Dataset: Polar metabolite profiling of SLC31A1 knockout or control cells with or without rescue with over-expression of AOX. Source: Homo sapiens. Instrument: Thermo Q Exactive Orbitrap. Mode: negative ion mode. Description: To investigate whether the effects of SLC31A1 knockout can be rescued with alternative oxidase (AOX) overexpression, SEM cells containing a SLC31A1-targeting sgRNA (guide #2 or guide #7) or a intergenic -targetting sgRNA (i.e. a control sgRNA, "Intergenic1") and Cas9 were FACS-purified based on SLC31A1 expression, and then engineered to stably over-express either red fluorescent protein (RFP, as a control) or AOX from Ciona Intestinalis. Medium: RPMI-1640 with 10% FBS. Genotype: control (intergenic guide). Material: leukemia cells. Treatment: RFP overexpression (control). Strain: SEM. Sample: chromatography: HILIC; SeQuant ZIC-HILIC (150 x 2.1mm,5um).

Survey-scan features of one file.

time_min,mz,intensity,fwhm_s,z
7.94,125.024,1.8e5,6,-
7.94,357.069,1.5e5,9,-
7.94,372.079,1.3e5,6,-
7.94,291.009,1.1e5,4,-
7.94,338.975,9.8e4,4,-
7.96,459.045,2.7e5,9,-
7.96,322.002,1.5e5,13,-
7.96,431.052,1.1e5,7,-
7.97,163.036,4.3e5,7,-
7.97,163.081,4.1e5,6,-
7.97,361.078,3.0e5,15,-
7.97,354.069,1.9e5,15,-
7.97,423.079,1.4e5,4,-
7.97,436.082,1.2e5,4,-
7.99,364.992,1.3e6,4,-
7.99,291.084,1.1e6,10,1
7.99,291.053,8.7e5,4,-
7.99,226.013,8.5e5,33,-
7.99,154.015,8.5e5,63,-
7.99,369.014,7.6e5,4,-
7.99,210.983,6.9e5,37,-
7.99,155.000,6.1e5,7,-
7.99,277.038,4.6e5,3,-
7.99,276.988,4.2e5,3,-
7.99,362.084,4.0e5,3,-
7.99,273.074,3.9e5,4,-
7.99,362.994,3.6e5,4,-
7.99,260.992,3.4e5,4,-
7.99,228.000,3.2e5,3,-
7.99,379.069,3.0e5,13,-
7.99,275.013,3.0e5,3,-
7.99,264.073,2.9e5,6,-
7.99,495.079,2.6e5,3,-
7.99,138.038,2.4e5,6,-
7.99,361.058,2.2e5,4,-
7.99,237.062,1.9e5,4,-
7.99,302.052,1.7e5,4,-
7.99,403.557,1.6e5,12,-
7.99,352.015,1.6e5,4,-
7.99,352.071,1.5e5,4,-
